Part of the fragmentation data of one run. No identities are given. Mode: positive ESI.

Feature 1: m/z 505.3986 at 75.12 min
vs, above 50% of base peak: [487.4909]
s, 15-50%: [445.4595 488.4861 497.1401]
m, 4-15%: [387.3994 446.3370 447.3895 449.4826 463.7807 477.5181]
w, below 4%: [151.1035 355.4243 403.3592 428.7727 431.4059 469.7433]

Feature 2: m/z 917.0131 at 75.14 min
vs, above 50% of base peak: [898.8718 899.9520]
m, 4-15%: [574.6799 604.0575 617.6304 771.7963 856.8425 857.8745 882.0986]
w, below 4%: [211.1819 309.2509 442.5118 618.4955 636.9335 643.7764 686.7084]

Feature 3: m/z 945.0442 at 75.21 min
vs, above 50% of base peak: [928.0593]
s, 15-50%: [927.0352]
w, below 4%: [782.8271 910.1480]

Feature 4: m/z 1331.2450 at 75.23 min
vs, above 50% of base peak: [1314.3622]
m, 4-15%: [329.3568 407.4339 521.6721 557.7231 577.8649 664.9329 665.8345 667.1508 693.7650 694.8047 755.9309 790.0455 823.9902 829.9326 857.7854 954.0067 1022.3173 1054.1454 1096.4158 1122.1844 1158.2052 1164.2323 1188.4080 1232.2098 1263.8945 1271.1877 1312.6956]

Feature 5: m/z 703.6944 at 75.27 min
vs, above 50% of base peak: [685.6172]
s, 15-50%: [184.0159 340.3585 349.3581 364.3079 365.3557 643.7344 667.5908 686.6697 687.6294]
m, 4-15%: [151.1058 183.1865 253.3165 267.2894 309.7067 339.2689 393.4611 401.3946 560.2148 603.7244 629.5281 641.6254 644.6486 645.7800 647.7977 650.0254 659.9296 695.6892]

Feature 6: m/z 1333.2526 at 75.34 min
vs, above 50% of base peak: [1316.3561]
s, 15-50%: [696.2980 752.1737 1023.0969 1056.3372 1098.0555 1108.3566 1273.4393 1287.8137 1298.6376 1314.5863 1315.6827]
m, 4-15%: [297.2634 464.5077 525.5994 615.6933 647.2245 653.7852 722.9645 725.0474 792.0335 928.0530 987.0339 1028.6437 1071.0942 1203.1361 1220.3051 1313.8634]

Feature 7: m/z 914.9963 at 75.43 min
vs, above 50% of base peak: [91.8914 111.0015 117.8977 134.0637 184.0756 190.1636 372.8879 398.0494 541.9573 696.4849 881.7041]

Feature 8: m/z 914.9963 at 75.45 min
vs, above 50% of base peak: [897.0308 898.1362]
s, 15-50%: [879.9919]
m, 4-15%: [266.3075 404.3050 562.7739 604.0786 641.8206 659.8614 714.8193 758.9268 771.9162 804.2184 816.9988 853.4556 855.9401 858.9807 879.3768 883.1828 885.1204]
w, below 4%: [307.3766 531.7206 735.1696 761.6382 829.9313 838.0159 840.0867 898.8804]

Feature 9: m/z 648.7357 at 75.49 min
vs, above 50% of base peak: [648.8456]

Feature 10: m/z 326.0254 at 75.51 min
vs, above 50% of base peak: [266.0529 267.0561 308.2653]
s, 15-50%: [284.2395 309.2821]
m, 4-15%: [110.1135 211.1554 234.2968 236.1553 249.1875 251.0098 265.1482 268.2201 269.1794 280.2353 290.2710 298.3620]
w, below 4%: [102.9325 183.1992 197.1438 219.1807 273.2398]

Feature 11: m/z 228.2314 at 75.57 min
vs, above 50% of base peak: [210.0899 211.0986]
s, 15-50%: [128.1108 168.0557 169.1848 170.1105 171.1315 186.2093 187.1321 193.1885]
m, 4-15%: [123.0037 133.0637 143.1038 151.0059 175.0091 181.9984 185.2181 192.2255]
w, below 4%: [88.0498 113.9762 136.9679 153.0729 212.2158]

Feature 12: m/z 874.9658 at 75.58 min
vs, above 50% of base peak: [874.9677]
s, 15-50%: [184.0726]
m, 4-15%: [517.1990]
w, below 4%: [94.9956 136.1086 216.2373 416.6595 459.2180 490.3478 659.8735]

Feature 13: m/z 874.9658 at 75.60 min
vs, above 50% of base peak: [857.0276 858.0219]
s, 15-50%: [575.6027 601.6736 603.6088 814.9427]
m, 4-15%: [183.9539 223.1476 258.1879 309.2325 382.4325 410.3298 502.6693 562.5889 585.7764 589.7072 619.8917 647.8710 661.0673 689.8914 717.1547 816.9847 832.9422 834.9095 839.2300 839.9227 843.1806 846.6190]

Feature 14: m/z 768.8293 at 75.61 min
vs, above 50% of base peak: [768.8296]
w, below 4%: [184.0730]

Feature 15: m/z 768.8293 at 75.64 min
vs, above 50% of base peak: [627.6974 709.5923]
s, 15-50%: [184.0682 495.5729 523.6025 710.6556 751.7103]

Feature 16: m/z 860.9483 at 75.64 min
vs, above 50% of base peak: [860.9500]
s, 15-50%: [300.3256 356.3882]
m, 4-15%: [296.3309 352.3934 842.9397]
w, below 4%: [184.0733 282.3149 328.3573 338.3786]

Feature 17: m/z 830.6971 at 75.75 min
vs, above 50% of base peak: [183.9905]
m, 4-15%: [689.8486 770.6920 812.8529]
w, below 4%: [801.0779]

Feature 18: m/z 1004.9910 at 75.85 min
vs, above 50% of base peak: [987.1183]
s, 15-50%: [353.3589 426.0646 677.5310 689.8501 701.5865 733.7479 851.0884 944.6697 945.5212 949.1530 985.2678 988.0508 990.5147 997.1367]
m, 4-15%: [270.9957 428.1926 492.4974 509.6743 556.8106 577.3137 624.4688 717.7730 806.3147 920.6594 921.2842 975.5469 996.5164]

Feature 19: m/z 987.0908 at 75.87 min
vs, above 50% of base peak: [969.3307 970.1520]
s, 15-50%: [225.2558 603.5751 688.0447 689.8019 926.8635]
m, 4-15%: [342.3643 421.4805 431.7288 490.9808 507.5654 548.7893 615.8121 619.0006 678.8459 699.9198 715.9956 764.7821 843.5791 853.0239 894.1680 902.8747 923.9083 952.3214 956.8942 967.7257 978.7028]

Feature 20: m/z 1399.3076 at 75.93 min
vs, above 50% of base peak: [1382.4561]
s, 15-50%: [347.3761 545.8221 679.7494 817.8788 1300.5238 1381.7573 1390.5458]
m, 4-15%: [311.3626 525.6808 585.6749 611.8352 631.7722 645.6869 697.7687 765.9109 767.3132 804.0005 836.1538 859.9219 1008.1715 1015.9479 1030.1190 1054.2273 1164.4941 1258.2841 1288.5251 1380.6664]

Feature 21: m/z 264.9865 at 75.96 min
vs, above 50% of base peak: [222.9765 223.9777 264.9862]
s, 15-50%: [224.9785]
m, 4-15%: [97.1008 221.9921 247.2416]
w, below 4%: [95.0852 109.1008 135.1163]

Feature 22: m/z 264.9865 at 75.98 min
vs, above 50% of base peak: [247.2627]
m, 4-15%: [81.0844 97.1184 123.0779 139.1446 151.1610 163.2126 165.1385 167.0115 177.1816 205.1989 223.1899 248.2212]
w, below 4%: [109.1289 135.1288 137.1170 149.1389 207.0927 219.1603]

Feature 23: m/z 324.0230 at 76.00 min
vs, above 50% of base peak: [264.0379 265.1103 306.3132 307.2450]
s, 15-50%: [266.1750 282.2647]
m, 4-15%: [152.1746 180.0907 181.2237 234.0867 267.2962 268.2712 277.2473 278.3324 288.1491 296.3310 308.2093]
w, below 4%: [111.1195 212.2600 218.2213 227.2782 246.2227]

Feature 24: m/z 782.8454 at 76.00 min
vs, above 50% of base peak: [782.8453]
m, 4-15%: [146.9814 184.0729 599.4981]
w, below 4%: [136.1615 492.0367 495.6950 577.5189 602.4901 653.6458 697.8190 723.4941 728.2213 749.6374]

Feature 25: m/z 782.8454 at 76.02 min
vs, above 50% of base peak: [723.5422]
s, 15-50%: [599.5291 724.5308]
m, 4-15%: [184.0743 509.6557 523.5203 537.7899 600.5727 764.7459 765.6204]

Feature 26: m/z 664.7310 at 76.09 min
vs, above 50% of base peak: [608.4583]
s, 15-50%: [646.8114 647.8232]
m, 4-15%: [282.2702 338.3850 352.4165 510.7333 552.4170 576.8072 607.4539]
w, below 4%: [551.4059]

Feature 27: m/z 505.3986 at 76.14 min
vs, above 50% of base peak: [487.4733]
s, 15-50%: [445.3215 488.4817 497.1174]
m, 4-15%: [247.2355 317.3542 371.0110 383.2709 411.2911 422.0695 429.2588 446.4453 447.2273 459.5444 461.2490 463.1996 464.3386 478.1530]
w, below 4%: [140.9361 228.2700 263.1726 273.2554 285.1686 295.2301 312.3056 352.1824 443.3135 470.2510]

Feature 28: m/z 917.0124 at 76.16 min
vs, above 50% of base peak: [899.0560 900.0632]
m, 4-15%: [255.2104 309.3616 310.3753 350.3431 493.7279 519.7900 561.4388 590.7816 633.7728 672.6542 729.1188 754.5490 760.8180 761.7820 782.6146 811.7444 843.7198 856.9264 857.7219 859.0880 867.7173 881.2778 898.3668]
w, below 4%: [398.3649 544.4467 577.7847]

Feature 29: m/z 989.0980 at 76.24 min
vs, above 50% of base peak: [972.0366]
s, 15-50%: [689.7801 868.0037 953.6115 970.9357]
m, 4-15%: [310.7420 356.4051 433.4440 602.9314 605.5915 687.8710 693.3679 854.8461 859.6824 878.3641 889.2748 896.8333 903.6926 929.7067 931.4396 933.3278 951.2874]
w, below 4%: [649.8102 672.8784 704.7556 708.6222 782.8444 877.0818]

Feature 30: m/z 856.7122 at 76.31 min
vs, above 50% of base peak: [184.0250]
s, 15-50%: [838.7538]
m, 4-15%: [820.8878 839.7358]
w, below 4%: [795.9241]

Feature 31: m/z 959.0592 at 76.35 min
vs, above 50% of base peak: [959.0607]
m, 4-15%: [646.7213 941.0473]
w, below 4%: [101.8590 115.8904 135.8278 175.1863 192.9400 235.8242 282.8556 293.0732 307.2882 342.1843 391.3997 511.3090 541.4191 571.2303 577.1357 647.7316 779.7697 942.0404 942.7864]

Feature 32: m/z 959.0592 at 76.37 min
vs, above 50% of base peak: [942.1027]
s, 15-50%: [603.6705 941.1235 942.7556]
m, 4-15%: [352.4307 629.3163 646.7675 647.8795 659.7853 661.3041 689.8570 702.7509 729.0375 767.9561 786.8623 821.2748 898.6736 900.7112 911.4346 913.2953 923.0206 924.1046 950.4307]
w, below 4%: [575.6631 651.4960 828.6075 863.0615 935.4881]

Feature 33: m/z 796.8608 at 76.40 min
vs, above 50% of base peak: [796.8610]
m, 4-15%: [184.0732]
w, below 4%: [92.1038 111.0981 146.9817 149.9526 191.1578 244.8225 249.9721 252.0065 301.1217 302.8154 344.8544 350.3778 370.6991 372.8943 421.3896 469.4139 487.5263 523.4740 529.6732 572.1739 586.1474 710.5790 737.5453]

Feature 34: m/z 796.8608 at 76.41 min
vs, above 50% of base peak: [523.6241 737.6166]
s, 15-50%: [184.0078 495.4608 537.6085 551.6386 738.6411 778.6887 779.7968]
m, 4-15%: [613.7429 655.7180 753.5841 761.6909 794.9548]

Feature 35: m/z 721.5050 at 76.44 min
vs, above 50% of base peak: [184.0730]
s, 15-50%: [356.3876 357.3905]
m, 4-15%: [107.9441 187.9712 218.8564 312.9638 333.6570 403.1094 484.8529 491.3658 614.6187]

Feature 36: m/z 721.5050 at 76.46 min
vs, above 50% of base peak: [356.4111 703.7321]
s, 15-50%: [184.0650 661.6597 704.6705]
m, 4-15%: [185.0226 255.2014 352.3351 429.2537 443.3975 491.3209 492.6517 531.9187 549.5823 558.3586 566.6224 571.1132 589.5181 590.5921 606.6456 642.8231 660.9572 663.3330 664.5115 674.9243 679.5526 685.9136 686.7415]

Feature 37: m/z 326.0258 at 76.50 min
vs, above 50% of base peak: [266.0473]
s, 15-50%: [267.0426 308.2583 309.3094]
m, 4-15%: [251.2472 252.1732 253.2333 268.2884 284.1570 290.2597 307.1931]
w, below 4%: [238.2081]

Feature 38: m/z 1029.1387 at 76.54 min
vs, above 50% of base peak: [1011.1287 1012.1041]
s, 15-50%: [421.2990 970.8733]
m, 4-15%: [281.1468 351.2408 391.8099 502.8812 504.3068 578.3639 581.5754 628.4449 675.9465 687.7023 728.9154 783.7264 786.4679 815.9009 854.8790 856.8760 866.8940 924.3209 936.9411 939.9783 968.8800 984.6309 993.5001 999.8043]

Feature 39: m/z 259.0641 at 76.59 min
vs, above 50% of base peak: [241.2432]
s, 15-50%: [147.1367 185.1476 189.1912 199.1104 200.9912 217.1313 218.2200 224.0969 231.0229 242.0391]
m, 4-15%: [121.1436 123.0078 128.0659 128.9912 134.0840 171.0992 175.1558 177.2017 179.0340 182.0787 187.0973 200.0939 202.2117 212.1549 215.2415 223.1072 240.2037]

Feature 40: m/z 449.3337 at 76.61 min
vs, above 50% of base peak: [291.1349 431.5015]
s, 15-50%: [85.1131 141.1367 142.1352 289.3078 290.1863 309.2555 391.3322 432.3676]
m, 4-15%: [143.1721 151.0238 205.1888 307.1316 308.2332 339.3473 385.3391 387.4276 389.2938 390.0733 403.0232 403.6761 405.3673 407.4942 413.3693 421.4413 433.3110]
w, below 4%: [321.1984]

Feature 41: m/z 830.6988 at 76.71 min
vs, above 50% of base peak: [183.9853]
m, 4-15%: [534.7325 689.9141 809.0424 812.7941 813.7147]
w, below 4%: [669.0319 770.7523 771.8738]

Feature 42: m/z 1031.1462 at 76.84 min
vs, above 50% of base peak: [1012.9728 1014.0813]
s, 15-50%: [946.5276 971.8750 1009.6949]
m, 4-15%: [211.1833 323.2548 429.2267 606.9512 676.7039 731.8752 762.7798 774.9094 808.7832 856.8422 870.0217 870.6630 900.7695 956.8436 959.8549 967.9947 970.9744 983.0187 987.0791 995.9172 999.2996 1001.1780 1002.0810]

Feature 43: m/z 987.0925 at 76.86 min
vs, above 50% of base peak: [970.2703 987.0815]
s, 15-50%: [968.9489]
m, 4-15%: [442.4100 477.3228 528.5991 576.1134 676.6926 678.7183 687.5574 703.5139 742.5594 927.4664]
w, below 4%: [326.3358 507.7323 537.8228 592.6945 603.7087 730.0882 750.1251 773.4525 898.8575 902.8713 909.0026 925.7050 943.8951 955.4712 976.4406]

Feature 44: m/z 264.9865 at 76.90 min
vs, above 50% of base peak: [222.9766 223.9778 264.9864]
s, 15-50%: [224.9786]
m, 4-15%: [221.9921 247.2416]
w, below 4%: [109.1010 135.1165 247.9724]

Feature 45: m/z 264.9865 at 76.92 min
vs, above 50% of base peak: [247.2075]
m, 4-15%: [109.0525 134.9657 137.0239 149.0796 151.1189 163.1546 177.1452 191.1991 205.1333 237.1626]
w, below 4%: [121.0725 167.0700 206.9847 219.2000 222.1683 246.2207]

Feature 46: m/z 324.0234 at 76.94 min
vs, above 50% of base peak: [264.0453 265.0215 306.3134]
s, 15-50%: [266.0092 305.3119 307.3185]
m, 4-15%: [180.9739 207.1747 248.1631 280.2663 284.0253 288.2901 289.3147]
w, below 4%: [137.9468 154.1300 155.0022 224.2817 262.2519 268.2761 269.1113 290.7670]

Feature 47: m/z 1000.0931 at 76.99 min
vs, above 50% of base peak: [940.7770 983.2327 984.5193]
s, 15-50%: [424.2213 442.4019 503.5501 552.6891 593.5550 658.4519 686.2767 698.6332 718.2219 740.6934 791.6677 800.8940 825.8776 839.5673 843.3071 856.9726 858.4713 891.0735 912.9816 936.9001 941.8423 956.9783 966.1182 977.2654 991.7486]

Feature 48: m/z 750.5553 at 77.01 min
vs, above 50% of base peak: [364.3465 390.4029 732.6207]
s, 15-50%: [361.4271 387.3374 392.4334 663.7255 692.9683 707.7219 733.7639]
m, 4-15%: [209.0751 359.2715 366.2698 446.4022 478.9140 504.5083 507.5994 520.4113 567.5040 607.7059 609.6937 666.1407 674.6103 688.3752 691.4827 708.6088 715.0063 715.8317]

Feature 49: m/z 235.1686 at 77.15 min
vs, above 50% of base peak: [193.0427 235.1660]
s, 15-50%: [179.1382 193.8660 217.1280 218.1345]
m, 4-15%: [121.1088 133.0677 151.1752 163.1931 165.1430 175.1093 176.0893 177.1524 189.1478 207.1273 208.1930]
w, below 4%: [95.0428 137.0630 147.1388 199.1316]

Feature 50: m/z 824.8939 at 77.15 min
vs, above 50% of base peak: [824.8925]
m, 4-15%: [184.0730]
w, below 4%: [107.0422 113.0340 146.9830 151.8071 223.1857 250.8197 255.9722 319.0723 406.8328 407.6647 508.0982 551.5132 765.5713 777.0389]

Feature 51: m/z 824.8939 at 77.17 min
vs, above 50% of base peak: [551.5844 765.5993 766.7061]
s, 15-50%: [523.4629 579.6266 807.8882]
m, 4-15%: [183.9903 347.2551 377.3236 537.5668 550.6818 614.9544 737.0560 767.4096 782.4116 791.5837 806.7044 808.8098]

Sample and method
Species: Homo sapiens
Mass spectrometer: LTQ Orbitrap Velos
Preparation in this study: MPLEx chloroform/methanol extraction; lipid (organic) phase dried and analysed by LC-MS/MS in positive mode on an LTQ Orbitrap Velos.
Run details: treatment: MERS-CoV delta4b mutant infection; material: Calu-3 2B4 cells; time: 24 hours; method: lipidomics, positive mode
Title: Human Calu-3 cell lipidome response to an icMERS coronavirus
